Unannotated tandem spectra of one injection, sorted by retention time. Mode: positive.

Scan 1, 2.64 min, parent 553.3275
-----
MZ 155.1183 INT 6
MZ 169.1427 INT 6
MZ 195.1130 INT 6
MZ 200.1351 INT 10
MZ 213.1165 INT 6
MZ 229.1562 INT 100
MZ 230.1577 INT 17
MZ 326.2079 INT 57
MZ 327.2142 INT 8
MZ 439.1978 INT 7
-----

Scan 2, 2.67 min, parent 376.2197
-----
MZ 70.0650 INT 12
MZ 86.0992 INT 12
MZ 116.0714 INT 11
MZ 120.0814 INT 32
MZ 156.0757 INT 7
MZ 217.1337 INT 22
MZ 229.1569 INT 100
MZ 244.1680 INT 9
MZ 280.1444 INT 8
MZ 289.1777 INT 9
-----

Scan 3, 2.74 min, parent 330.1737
-----
MZ 120.0837 INT 25
MZ 141.1042 INT 34
MZ 152.0977 INT 26
MZ 169.0961 INT 100
MZ 199.1142 INT 29
MZ 217.1310 INT 52
MZ 227.1098 INT 29
MZ 245.1307 INT 45
MZ 270.1624 INT 28
MZ 298.1612 INT 43
-----

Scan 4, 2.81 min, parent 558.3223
-----
MZ 120.0814 INT 7
MZ 136.0732 INT 9
MZ 225.1224 INT 8
MZ 229.1667 INT 6
MZ 263.1400 INT 93
MZ 264.1459 INT 19
MZ 360.1942 INT 100
MZ 361.1955 INT 41
MZ 363.1312 INT 9
MZ 435.7095 INT 5
-----

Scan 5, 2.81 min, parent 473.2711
-----
MZ 70.0665 INT 9
MZ 217.1362 INT 24
MZ 218.1341 INT 9
MZ 229.1570 INT 100
MZ 230.1563 INT 10
MZ 245.1424 INT 13
MZ 247.0478 INT 11
MZ 334.1016 INT 6
MZ 360.1865 INT 9
MZ 376.2331 INT 7
-----

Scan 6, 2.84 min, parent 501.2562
-----
MZ 155.0817 INT 64
MZ 183.1484 INT 43
MZ 213.0884 INT 25
MZ 217.1373 INT 18
MZ 229.0983 INT 27
MZ 230.1152 INT 100
MZ 233.1294 INT 23
MZ 245.1314 INT 19
MZ 337.2238 INT 43
MZ 365.2170 INT 18
-----

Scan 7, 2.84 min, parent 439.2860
-----
MZ 70.0653 INT 15
MZ 126.0578 INT 11
MZ 183.1502 INT 36
MZ 195.1234 INT 14
MZ 211.1451 INT 42
MZ 213.1201 INT 11
MZ 229.1555 INT 100
MZ 230.1591 INT 20
MZ 326.2072 INT 81
MZ 327.2068 INT 20
-----

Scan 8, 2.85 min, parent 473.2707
-----
MZ 70.0616 INT 20
MZ 120.0813 INT 17
MZ 217.1311 INT 19
MZ 218.1477 INT 16
MZ 229.1571 INT 100
MZ 230.1566 INT 39
MZ 245.1268 INT 34
MZ 247.0464 INT 33
MZ 324.6503 INT 12
MZ 376.2204 INT 16
-----

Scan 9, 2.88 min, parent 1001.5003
-----
MZ 155.0809 INT 20
MZ 183.1517 INT 36
MZ 230.1149 INT 74
MZ 233.1313 INT 35
MZ 261.1289 INT 17
MZ 337.2230 INT 100
MZ 365.2217 INT 81
MZ 594.3219 INT 48
MZ 595.3295 INT 33
MZ 1001.4995 INT 40
-----

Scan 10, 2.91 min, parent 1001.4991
-----
MZ 230.1176 INT 55
MZ 245.1304 INT 22
MZ 252.1304 INT 25
MZ 261.1208 INT 30
MZ 337.2232 INT 66
MZ 365.2196 INT 100
MZ 484.2899 INT 17
MZ 594.3177 INT 70
MZ 595.3312 INT 19
MZ 1001.5003 INT 26
-----

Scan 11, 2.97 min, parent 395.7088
-----
MZ 70.0613 INT 20
MZ 91.0534 INT 16
MZ 119.0496 INT 20
MZ 120.0829 INT 28
MZ 136.0765 INT 29
MZ 217.1333 INT 100
MZ 218.1422 INT 16
MZ 229.1517 INT 20
MZ 233.1253 INT 35
MZ 245.1308 INT 40
-----

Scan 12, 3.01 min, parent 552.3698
-----
MZ 183.1510 INT 32
MZ 184.1595 INT 6
MZ 211.1426 INT 56
MZ 212.1459 INT 15
MZ 229.1573 INT 100
MZ 230.1558 INT 9
MZ 306.2099 INT 7
MZ 324.2221 INT 15
MZ 342.2380 INT 10
MZ 439.2914 INT 5
-----

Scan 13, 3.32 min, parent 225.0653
-----
MZ 152.0520 INT 9
MZ 153.0447 INT 7
MZ 170.0586 INT 5
MZ 171.0596 INT 12
MZ 179.0618 INT 100
MZ 180.0651 INT 13
MZ 197.0770 INT 13
MZ 207.0558 INT 46
MZ 208.0598 INT 13
MZ 225.0653 INT 23
-----

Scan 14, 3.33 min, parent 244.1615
-----
MZ 158.0568 INT 20
MZ 159.0690 INT 66
MZ 160.0746 INT 25
MZ 172.0792 INT 72
MZ 175.0941 INT 21
MZ 184.0772 INT 100
MZ 185.0954 INT 44
MZ 186.1462 INT 28
MZ 188.0731 INT 22
MZ 216.1006 INT 23
-----

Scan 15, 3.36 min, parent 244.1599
-----
MZ 131.0643 INT 12
MZ 144.0459 INT 10
MZ 158.0679 INT 10
MZ 159.0694 INT 100
MZ 160.0733 INT 14
MZ 172.0793 INT 23
MZ 174.0555 INT 19
MZ 184.0801 INT 16
MZ 210.0993 INT 10
MZ 242.1526 INT 10
-----

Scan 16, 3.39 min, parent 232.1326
-----
MZ 158.0587 INT 24
MZ 159.0699 INT 100
MZ 162.0561 INT 31
MZ 172.0760 INT 18
MZ 175.0679 INT 24
MZ 176.0679 INT 23
MZ 185.0866 INT 12
MZ 186.0879 INT 21
MZ 187.0951 INT 14
MZ 189.0707 INT 12
-----

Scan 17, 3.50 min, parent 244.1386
-----
MZ 156.0834 INT 24
MZ 158.0628 INT 29
MZ 159.0678 INT 100
MZ 162.0533 INT 27
MZ 172.0769 INT 42
MZ 173.0805 INT 28
MZ 175.0618 INT 19
MZ 183.0740 INT 21
MZ 184.0695 INT 32
MZ 198.0882 INT 32
-----

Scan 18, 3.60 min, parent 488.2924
-----
MZ 160.0664 INT 100
MZ 215.0990 INT 51
MZ 228.1450 INT 67
MZ 256.1743 INT 87
MZ 260.1685 INT 69
MZ 290.1322 INT 71
MZ 304.0290 INT 60
MZ 324.1340 INT 100
MZ 363.1465 INT 51
MZ 481.0436 INT 78
-----

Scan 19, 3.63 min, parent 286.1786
-----
MZ 159.0696 INT 68
MZ 172.0746 INT 51
MZ 175.0626 INT 28
MZ 184.0758 INT 26
MZ 186.0528 INT 32
MZ 188.0654 INT 24
MZ 198.0893 INT 50
MZ 199.0954 INT 33
MZ 270.1852 INT 83
MZ 286.1823 INT 100
-----

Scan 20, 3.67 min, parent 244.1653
-----
MZ 146.0605 INT 15
MZ 159.0697 INT 100
MZ 160.0766 INT 10
MZ 172.0775 INT 31
MZ 173.0849 INT 11
MZ 175.0638 INT 48
MZ 184.0772 INT 20
MZ 185.0840 INT 11
MZ 186.0876 INT 13
MZ 242.1563 INT 27
-----

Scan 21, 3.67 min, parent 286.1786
-----
MZ 159.0688 INT 100
MZ 162.0562 INT 25
MZ 175.0650 INT 77
MZ 183.0721 INT 28
MZ 184.0752 INT 38
MZ 185.0914 INT 26
MZ 186.0878 INT 49
MZ 198.0957 INT 50
MZ 270.1851 INT 94
MZ 286.1823 INT 73
-----

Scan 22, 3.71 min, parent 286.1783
-----
MZ 158.0588 INT 35
MZ 159.0695 INT 100
MZ 160.0771 INT 46
MZ 172.0757 INT 62
MZ 175.0672 INT 39
MZ 183.0681 INT 43
MZ 184.0766 INT 80
MZ 186.0783 INT 33
MZ 198.0882 INT 65
MZ 270.1902 INT 85
-----

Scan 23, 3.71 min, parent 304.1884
-----
MZ 158.0644 INT 20
MZ 159.0676 INT 10
MZ 174.0520 INT 17
MZ 175.0650 INT 12
MZ 176.0676 INT 10
MZ 185.0775 INT 11
MZ 186.0549 INT 21
MZ 284.1735 INT 15
MZ 286.1793 INT 100
MZ 287.1777 INT 15
-----

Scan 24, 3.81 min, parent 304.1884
-----
MZ 156.0835 INT 9
MZ 158.0710 INT 12
MZ 159.0679 INT 30
MZ 172.0650 INT 10
MZ 184.0733 INT 12
MZ 202.0995 INT 10
MZ 212.1049 INT 9
MZ 240.1406 INT 13
MZ 286.1844 INT 100
MZ 287.1823 INT 29
-----

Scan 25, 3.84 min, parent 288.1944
-----
MZ 159.0692 INT 50
MZ 172.0760 INT 15
MZ 175.0661 INT 11
MZ 184.0771 INT 34
MZ 198.0905 INT 19
MZ 212.1093 INT 9
MZ 270.1877 INT 100
MZ 271.1899 INT 11
MZ 286.1799 INT 31
MZ 288.1954 INT 60
-----

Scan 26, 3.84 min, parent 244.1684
-----
MZ 159.0692 INT 53
MZ 172.0766 INT 17
MZ 173.0784 INT 8
MZ 174.0834 INT 5
MZ 175.0650 INT 11
MZ 184.0748 INT 17
MZ 185.0864 INT 11
MZ 186.0917 INT 9
MZ 242.1572 INT 7
MZ 244.1714 INT 100
-----

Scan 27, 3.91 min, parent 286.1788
-----
MZ 146.0599 INT 13
MZ 158.0620 INT 11
MZ 159.0676 INT 81
MZ 172.0748 INT 32
MZ 175.0641 INT 27
MZ 183.0750 INT 17
MZ 184.0755 INT 36
MZ 198.0912 INT 51
MZ 199.0963 INT 17
MZ 286.1816 INT 100
-----

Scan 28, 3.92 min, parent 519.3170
-----
MZ 159.0681 INT 4
MZ 167.1015 INT 4
MZ 200.9977 INT 3
MZ 214.1279 INT 3
MZ 258.1492 INT 29
MZ 259.1490 INT 4
MZ 260.1670 INT 100
MZ 261.1686 INT 13
MZ 262.1773 INT 3
MZ 439.8439 INT 3
-----

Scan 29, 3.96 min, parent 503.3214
-----
MZ 111.0789 INT 3
MZ 159.0680 INT 4
MZ 172.0783 INT 4
MZ 200.1130 INT 3
MZ 242.1471 INT 4
MZ 244.1711 INT 100
MZ 245.1765 INT 18
MZ 260.1649 INT 30
MZ 261.1691 INT 8
MZ 484.1381 INT 3
-----

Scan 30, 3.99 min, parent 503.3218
-----
MZ 135.1079 INT 4
MZ 153.1191 INT 4
MZ 162.0606 INT 5
MZ 244.1743 INT 100
MZ 245.1737 INT 15
MZ 258.1517 INT 5
MZ 260.1647 INT 44
MZ 261.1651 INT 10
MZ 289.0143 INT 5
MZ 358.0136 INT 4
-----

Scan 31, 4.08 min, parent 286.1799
-----
MZ 158.0626 INT 14
MZ 159.0690 INT 78
MZ 162.0570 INT 19
MZ 172.0767 INT 36
MZ 175.0639 INT 50
MZ 183.0690 INT 25
MZ 184.0756 INT 39
MZ 188.0722 INT 11
MZ 198.0925 INT 32
MZ 286.1816 INT 100
-----

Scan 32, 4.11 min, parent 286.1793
-----
MZ 159.0699 INT 69
MZ 172.0774 INT 19
MZ 175.0634 INT 43
MZ 183.0688 INT 15
MZ 184.0753 INT 40
MZ 188.0723 INT 24
MZ 198.0929 INT 37
MZ 199.0951 INT 15
MZ 240.1397 INT 14
MZ 286.1816 INT 100
-----

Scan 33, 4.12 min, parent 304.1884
-----
MZ 132.9388 INT 7
MZ 146.0593 INT 14
MZ 174.0523 INT 11
MZ 188.0729 INT 8
MZ 198.0893 INT 8
MZ 237.0982 INT 8
MZ 286.1810 INT 100
MZ 287.1895 INT 8
MZ 302.1757 INT 14
MZ 304.1926 INT 17
-----

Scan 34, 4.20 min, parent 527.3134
-----
MZ 204.0996 INT 6
MZ 260.1646 INT 8
MZ 264.1723 INT 6
MZ 265.1782 INT 6
MZ 270.1901 INT 100
MZ 271.1906 INT 20
MZ 272.1963 INT 11
MZ 274.1725 INT 6
MZ 381.2552 INT 15
MZ 527.3177 INT 7
-----

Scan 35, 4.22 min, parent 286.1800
-----
MZ 158.0610 INT 16
MZ 159.0697 INT 47
MZ 160.0755 INT 16
MZ 162.0535 INT 19
MZ 172.0772 INT 20
MZ 175.0632 INT 26
MZ 183.0689 INT 15
MZ 184.0770 INT 45
MZ 198.0928 INT 41
MZ 286.1832 INT 100
-----

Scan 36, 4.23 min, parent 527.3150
-----
MZ 211.1319 INT 16
MZ 212.1473 INT 5
MZ 229.1565 INT 5
MZ 270.1895 INT 100
MZ 271.1805 INT 15
MZ 272.1971 INT 13
MZ 288.1913 INT 5
MZ 339.1646 INT 4
MZ 381.2597 INT 14
MZ 527.3197 INT 7
-----

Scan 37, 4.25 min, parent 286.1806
-----
MZ 158.0616 INT 15
MZ 159.0692 INT 73
MZ 162.0543 INT 15
MZ 172.0755 INT 26
MZ 175.0642 INT 23
MZ 183.0685 INT 13
MZ 184.0769 INT 36
MZ 186.0864 INT 19
MZ 198.0930 INT 51
MZ 286.1814 INT 100
-----

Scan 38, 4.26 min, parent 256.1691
-----
MZ 146.0575 INT 13
MZ 159.0692 INT 53
MZ 172.0756 INT 22
MZ 175.0593 INT 55
MZ 184.0748 INT 47
MZ 185.0859 INT 23
MZ 186.0568 INT 100
MZ 188.0763 INT 18
MZ 202.0913 INT 17
MZ 256.1693 INT 52
-----

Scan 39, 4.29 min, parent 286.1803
-----
MZ 158.0600 INT 17
MZ 159.0694 INT 59
MZ 162.0570 INT 20
MZ 172.0767 INT 19
MZ 175.0634 INT 23
MZ 183.0678 INT 11
MZ 184.0757 INT 31
MZ 185.0817 INT 11
MZ 198.0917 INT 35
MZ 286.1824 INT 100
-----

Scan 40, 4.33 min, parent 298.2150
-----
MZ 158.0593 INT 12
MZ 159.0692 INT 39
MZ 160.0746 INT 14
MZ 172.0766 INT 34
MZ 173.0833 INT 15
MZ 184.0769 INT 12
MZ 186.0894 INT 11
MZ 230.1226 INT 10
MZ 296.1976 INT 18
MZ 298.2177 INT 100
-----

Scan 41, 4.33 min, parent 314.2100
-----
MZ 158.1927 INT 6
MZ 159.0706 INT 25
MZ 160.0719 INT 22
MZ 172.0752 INT 9
MZ 175.0606 INT 23
MZ 183.0713 INT 8
MZ 184.0769 INT 16
MZ 199.0950 INT 6
MZ 296.2026 INT 7
MZ 314.2108 INT 100
-----

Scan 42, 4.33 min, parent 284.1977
-----
MZ 158.0612 INT 25
MZ 159.0695 INT 82
MZ 160.0756 INT 24
MZ 172.0760 INT 45
MZ 175.0661 INT 29
MZ 184.0759 INT 75
MZ 185.0848 INT 27
MZ 186.0605 INT 50
MZ 198.0934 INT 100
MZ 284.2020 INT 34
-----

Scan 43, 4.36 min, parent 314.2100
-----
MZ 156.0515 INT 17
MZ 158.0565 INT 24
MZ 159.0688 INT 65
MZ 160.0727 INT 16
MZ 172.0769 INT 28
MZ 175.0595 INT 21
MZ 184.0723 INT 36
MZ 185.0863 INT 18
MZ 298.2195 INT 20
MZ 314.2130 INT 100
-----

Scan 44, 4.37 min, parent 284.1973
-----
MZ 158.0607 INT 31
MZ 159.0706 INT 58
MZ 162.0555 INT 31
MZ 172.0756 INT 41
MZ 175.0628 INT 34
MZ 183.0690 INT 24
MZ 184.0774 INT 100
MZ 186.0604 INT 46
MZ 198.0923 INT 91
MZ 212.1103 INT 27
-----

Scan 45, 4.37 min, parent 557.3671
-----
MZ 185.0848 INT 9
MZ 270.1841 INT 100
MZ 271.1924 INT 21
MZ 272.2019 INT 93
MZ 273.2069 INT 8
MZ 274.1880 INT 6
MZ 284.1982 INT 11
MZ 286.1834 INT 34
MZ 288.1950 INT 53
MZ 289.2014 INT 8
-----

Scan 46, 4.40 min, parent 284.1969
-----
MZ 158.0598 INT 31
MZ 159.0689 INT 85
MZ 162.0558 INT 37
MZ 172.0774 INT 26
MZ 175.0633 INT 42
MZ 183.0703 INT 43
MZ 184.0759 INT 65
MZ 186.0594 INT 40
MZ 198.0921 INT 100
MZ 212.1066 INT 28
-----

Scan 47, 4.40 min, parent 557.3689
-----
MZ 159.0574 INT 4
MZ 270.1875 INT 100
MZ 271.1860 INT 17
MZ 272.2028 INT 74
MZ 273.2036 INT 7
MZ 284.1986 INT 4
MZ 286.1839 INT 48
MZ 287.1836 INT 5
MZ 288.1977 INT 51
MZ 289.1964 INT 6
-----

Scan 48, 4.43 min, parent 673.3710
-----
MZ 112.9949 INT 10
MZ 129.0578 INT 10
MZ 211.1327 INT 25
MZ 315.1086 INT 54
MZ 381.2614 INT 11
MZ 383.2776 INT 13
MZ 503.2382 INT 21
MZ 527.3437 INT 10
MZ 528.3276 INT 10
MZ 673.3723 INT 100
-----

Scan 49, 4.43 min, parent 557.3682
-----
MZ 185.0865 INT 7
MZ 270.1875 INT 100
MZ 271.1899 INT 19
MZ 272.2030 INT 74
MZ 273.2088 INT 9
MZ 284.2034 INT 8
MZ 286.1835 INT 71
MZ 287.1881 INT 9
MZ 288.1968 INT 39
MZ 289.2005 INT 15
-----

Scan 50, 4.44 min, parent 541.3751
-----
MZ 185.0865 INT 4
MZ 270.1875 INT 100
MZ 271.1890 INT 15
MZ 272.2027 INT 41
MZ 273.2094 INT 7
MZ 286.1824 INT 3
-----

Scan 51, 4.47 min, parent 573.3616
-----
MZ 198.0953 INT 4
MZ 284.2041 INT 3
MZ 286.1817 INT 100
MZ 287.1882 INT 16
MZ 288.1990 INT 43
MZ 289.1992 INT 10
MZ 298.2168 INT 3
-----

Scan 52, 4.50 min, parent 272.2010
-----
MZ 159.0696 INT 36
MZ 160.0735 INT 6
MZ 168.0815 INT 4
MZ 172.0770 INT 17
MZ 175.0648 INT 6
MZ 184.0771 INT 30
MZ 185.0831 INT 16
MZ 186.0886 INT 6
MZ 270.1870 INT 48
MZ 272.2029 INT 100
-----

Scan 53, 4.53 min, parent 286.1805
-----
MZ 159.0693 INT 63
MZ 162.0568 INT 18
MZ 172.0765 INT 24
MZ 175.0636 INT 37
MZ 183.0701 INT 13
MZ 184.0766 INT 41
MZ 188.0736 INT 13
MZ 198.0926 INT 41
MZ 284.2040 INT 22
MZ 286.1835 INT 100
-----

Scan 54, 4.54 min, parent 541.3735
-----
MZ 270.1881 INT 100
MZ 271.1915 INT 18
MZ 272.2028 INT 68
MZ 273.2066 INT 8
-----

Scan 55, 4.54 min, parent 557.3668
-----
MZ 270.1874 INT 100
MZ 271.1883 INT 15
MZ 272.2027 INT 70
MZ 273.2066 INT 13
MZ 284.2016 INT 21
MZ 285.2061 INT 8
MZ 286.1797 INT 42
MZ 287.1826 INT 8
MZ 288.1987 INT 24
MZ 289.1974 INT 6
-----

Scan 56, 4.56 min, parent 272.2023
-----
MZ 159.0701 INT 53
MZ 160.0725 INT 8
MZ 168.0818 INT 5
MZ 172.0779 INT 27
MZ 173.0820 INT 6
MZ 184.0781 INT 29
MZ 185.0841 INT 21
MZ 186.0904 INT 7
MZ 270.1877 INT 46
MZ 272.2048 INT 100
-----

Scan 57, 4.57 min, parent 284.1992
-----
MZ 146.0625 INT 30
MZ 159.0687 INT 76
MZ 172.0759 INT 43
MZ 175.0635 INT 79
MZ 184.0761 INT 88
MZ 185.0888 INT 23
MZ 186.0587 INT 100
MZ 188.0758 INT 21
MZ 198.0931 INT 86
MZ 284.2033 INT 79
-----

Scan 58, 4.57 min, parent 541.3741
-----
MZ 270.1871 INT 81
MZ 271.1891 INT 14
MZ 272.2027 INT 100
MZ 273.2055 INT 12
-----

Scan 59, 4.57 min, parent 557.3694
-----
MZ 270.1875 INT 57
MZ 271.1918 INT 8
MZ 272.2007 INT 100
MZ 273.2055 INT 9
MZ 284.2023 INT 8
MZ 286.1814 INT 11
MZ 288.1981 INT 39
MZ 289.2018 INT 4
-----

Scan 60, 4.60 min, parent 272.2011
-----
MZ 159.0691 INT 34
MZ 160.0718 INT 4
MZ 172.0766 INT 16
MZ 173.0816 INT 3
MZ 175.0632 INT 2
MZ 184.0764 INT 12
MZ 185.0833 INT 6
MZ 186.0884 INT 4
MZ 270.1873 INT 16
MZ 272.2031 INT 100
-----

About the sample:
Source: Pseudomonas aeruginosa
Mass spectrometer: microTOF LC
Study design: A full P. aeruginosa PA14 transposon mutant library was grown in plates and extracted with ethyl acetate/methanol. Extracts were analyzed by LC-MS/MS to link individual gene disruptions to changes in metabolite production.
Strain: PA14
Genotype: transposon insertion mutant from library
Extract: ethyl acetate/methanol
Dataset: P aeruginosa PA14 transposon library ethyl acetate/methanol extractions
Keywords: proteomics
